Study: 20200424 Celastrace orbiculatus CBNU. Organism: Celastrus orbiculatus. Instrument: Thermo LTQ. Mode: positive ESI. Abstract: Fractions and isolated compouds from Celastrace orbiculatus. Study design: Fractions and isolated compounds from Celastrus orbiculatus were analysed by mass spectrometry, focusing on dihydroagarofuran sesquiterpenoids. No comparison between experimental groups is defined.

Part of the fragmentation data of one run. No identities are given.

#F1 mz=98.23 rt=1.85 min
(89.22,100)
(98.25,76)

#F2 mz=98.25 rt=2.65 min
(88.79,10)
(89.39,81)
(98.27,100)

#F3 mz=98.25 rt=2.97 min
(88.78,23)
(89.39,67)
(98.26,100)

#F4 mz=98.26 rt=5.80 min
(88.76,14)
(89.38,83)
(98.27,100)

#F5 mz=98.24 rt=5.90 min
(88.77,11)
(89.40,88)
(98.25,100)

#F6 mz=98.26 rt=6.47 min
(88.80,13)
(89.40,100)
(98.19,80)

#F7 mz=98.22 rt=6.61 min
(89.29,100)
(98.39,83)

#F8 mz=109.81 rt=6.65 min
(89.25,87)
(97.75,13)
(98.36,100)

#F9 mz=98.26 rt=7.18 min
(88.80,20)
(89.40,93)
(98.14,100)

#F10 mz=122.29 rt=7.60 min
(78.91,3)
(80.80,6)
(101.30,11)
(101.93,100)
(104.84,5)
(110.10,10)
(110.78,16)

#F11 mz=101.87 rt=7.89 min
(81.28,75)
(90.31,100)
(99.12,10)

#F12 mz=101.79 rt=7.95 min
(81.39,72)
(90.33,100)
(99.20,10)

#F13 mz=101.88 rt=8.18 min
(81.39,78)
(90.26,100)
(99.19,10)

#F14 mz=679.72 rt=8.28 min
(209.08,5)
(226.22,2)
(326.38,2)
(336.37,6)
(337.32,2)
(435.44,17)
(436.49,5)
(452.42,3)
(453.46,4)
(562.51,2)
(569.59,2)
(643.64,4)
(661.65,100)
(662.64,32)

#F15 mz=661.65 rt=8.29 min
(209.08,9)
(210.15,7)
(226.16,2)
(309.26,6)
(326.38,26)
(327.37,4)
(335.54,2)
(336.24,31)
(337.36,17)
(417.37,7)
(418.37,3)
(434.53,4)
(435.51,35)
(436.53,44)
(437.46,8)
(452.46,81)
(453.44,19)
(535.22,4)
(543.52,2)
(544.57,5)
(550.96,3)
(552.66,2)
(561.73,15)
(562.58,77)
(563.56,9)
(643.62,100)
(644.75,22)

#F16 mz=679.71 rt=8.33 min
(209.10,4)
(226.18,2)
(326.44,2)
(336.39,4)
(337.34,3)
(435.39,17)
(436.49,6)
(452.52,4)
(453.47,5)
(562.44,3)
(569.66,2)
(643.65,4)
(661.63,100)
(662.65,31)

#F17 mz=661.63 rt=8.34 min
(209.05,8)
(210.20,12)
(226.13,3)
(309.27,4)
(326.38,28)
(327.40,4)
(336.33,24)
(337.33,22)
(417.48,3)
(418.51,3)
(435.43,26)
(436.42,56)
(437.45,6)
(452.49,93)
(453.54,22)
(454.48,4)
(534.67,6)
(535.66,5)
(544.56,5)
(545.52,3)
(550.52,3)
(551.75,3)
(561.72,14)
(562.53,62)
(563.60,12)
(617.64,7)
(643.64,100)
(644.69,21)

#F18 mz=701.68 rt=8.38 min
(457.46,2)
(493.52,1)
(591.72,1)
(592.62,1)
(657.64,2)
(658.69,2)
(683.63,12)
(684.65,9)
(701.64,100)

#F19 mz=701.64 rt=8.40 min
(457.55,1)
(493.59,1)
(591.65,2)
(592.62,1)
(657.69,2)
(658.62,1)
(683.63,11)
(684.65,5)
(701.66,100)

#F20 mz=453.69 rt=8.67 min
(210.09,7)
(227.11,3)
(276.87,2)
(337.28,7)
(340.43,10)
(380.84,2)
(390.06,24)
(390.94,2)
(435.39,4)
(436.12,3)
(444.64,100)
(445.50,9)

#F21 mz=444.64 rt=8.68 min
(209.15,8)
(210.09,14)
(226.16,10)
(227.18,4)
(228.09,4)
(267.99,4)
(326.31,3)
(331.40,20)
(336.36,16)
(337.29,10)
(340.08,7)
(381.11,21)
(386.47,3)
(394.79,23)
(395.49,12)
(435.61,100)
(436.57,9)

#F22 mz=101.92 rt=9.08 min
(81.27,74)
(90.24,100)
(99.17,10)
(102.05,2)

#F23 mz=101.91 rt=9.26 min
(81.34,73)
(90.32,100)
(99.08,11)

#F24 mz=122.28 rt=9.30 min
(78.82,3)
(80.84,5)
(100.99,4)
(101.86,100)
(104.93,5)
(110.06,11)
(110.70,18)

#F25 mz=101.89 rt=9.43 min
(81.35,72)
(90.28,100)
(99.16,11)

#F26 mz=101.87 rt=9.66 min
(81.34,80)
(90.26,100)
(99.14,10)

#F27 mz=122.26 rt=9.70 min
(78.89,4)
(80.77,5)
(100.93,3)
(101.89,100)
(104.84,5)
(110.20,11)
(110.80,14)

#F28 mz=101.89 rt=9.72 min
(81.35,83)
(90.28,100)
(99.22,11)

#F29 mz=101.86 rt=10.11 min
(81.37,78)
(90.29,100)
(99.23,10)

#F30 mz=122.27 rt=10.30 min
(78.84,3)
(80.77,5)
(100.94,2)
(101.91,100)
(104.92,5)
(110.13,11)
(110.82,16)

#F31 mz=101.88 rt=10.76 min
(81.38,88)
(90.23,100)
(99.18,11)
(101.87,3)

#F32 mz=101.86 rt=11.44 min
(81.27,100)
(90.31,97)
(99.12,11)
(101.90,2)

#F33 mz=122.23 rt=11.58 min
(78.90,6)
(80.82,13)
(100.96,4)
(101.89,100)
(104.89,8)
(109.67,5)
(110.69,20)

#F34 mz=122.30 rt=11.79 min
(78.83,2)
(80.76,6)
(101.87,100)
(104.95,4)
(110.16,11)
(110.81,14)

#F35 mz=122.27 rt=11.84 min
(78.87,3)
(80.79,6)
(101.87,100)
(104.83,5)
(110.16,11)
(110.83,13)

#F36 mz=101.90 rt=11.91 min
(81.40,81)
(90.28,100)
(99.18,10)
(101.88,2)

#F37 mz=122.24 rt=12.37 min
(78.88,5)
(80.78,11)
(101.86,100)
(104.86,7)
(109.92,8)
(110.76,14)
(122.13,3)

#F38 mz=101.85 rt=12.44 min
(81.29,88)
(90.30,100)
(99.05,10)
(101.85,2)

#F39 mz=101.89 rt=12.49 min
(81.39,86)
(90.32,100)
(99.13,11)

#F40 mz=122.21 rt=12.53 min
(78.86,8)
(80.84,17)
(100.92,4)
(101.89,100)
(104.92,12)
(109.82,9)
(110.69,17)
(122.15,3)

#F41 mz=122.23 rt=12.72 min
(78.84,4)
(80.78,12)
(101.18,6)
(101.90,100)
(104.82,7)
(109.93,7)
(110.70,20)

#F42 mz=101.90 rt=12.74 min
(81.28,72)
(90.30,100)
(99.13,14)

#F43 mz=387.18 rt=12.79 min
(118.90,17)
(126.93,28)
(136.97,7)
(145.02,9)
(203.02,3)
(215.00,2)
(233.12,17)
(245.10,13)
(263.04,53)
(265.19,27)
(281.16,100)
(369.25,30)

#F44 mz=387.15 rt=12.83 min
(118.95,22)
(126.88,23)
(136.96,5)
(144.88,10)
(203.04,5)
(214.94,2)
(233.09,14)
(245.07,11)
(263.14,52)
(265.19,30)
(281.17,100)
(283.23,2)
(369.27,28)

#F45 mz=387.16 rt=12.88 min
(118.92,18)
(126.90,23)
(136.95,7)
(144.98,12)
(202.87,4)
(233.04,14)
(245.12,11)
(263.13,56)
(265.10,24)
(281.14,100)
(369.16,26)

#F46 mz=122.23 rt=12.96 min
(78.86,6)
(80.81,11)
(100.82,2)
(101.90,100)
(104.92,9)
(110.09,12)
(110.76,19)
(122.30,4)

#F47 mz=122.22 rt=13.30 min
(78.82,8)
(80.79,12)
(93.97,4)
(100.90,4)
(101.87,100)
(104.94,12)
(109.87,6)
(110.69,21)

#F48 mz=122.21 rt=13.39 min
(78.92,11)
(80.78,28)
(101.83,100)
(104.89,14)
(109.98,6)
(110.76,18)
(122.18,5)

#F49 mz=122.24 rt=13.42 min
(78.92,7)
(80.72,14)
(93.93,2)
(101.79,100)
(104.84,9)
(110.04,7)
(110.73,18)
(122.00,3)

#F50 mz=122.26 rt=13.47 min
(78.85,4)
(80.80,11)
(101.87,100)
(104.88,6)
(109.93,3)
(110.70,19)

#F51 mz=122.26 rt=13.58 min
(78.87,6)
(80.88,11)
(101.85,100)
(104.82,8)
(109.84,5)
(110.67,19)
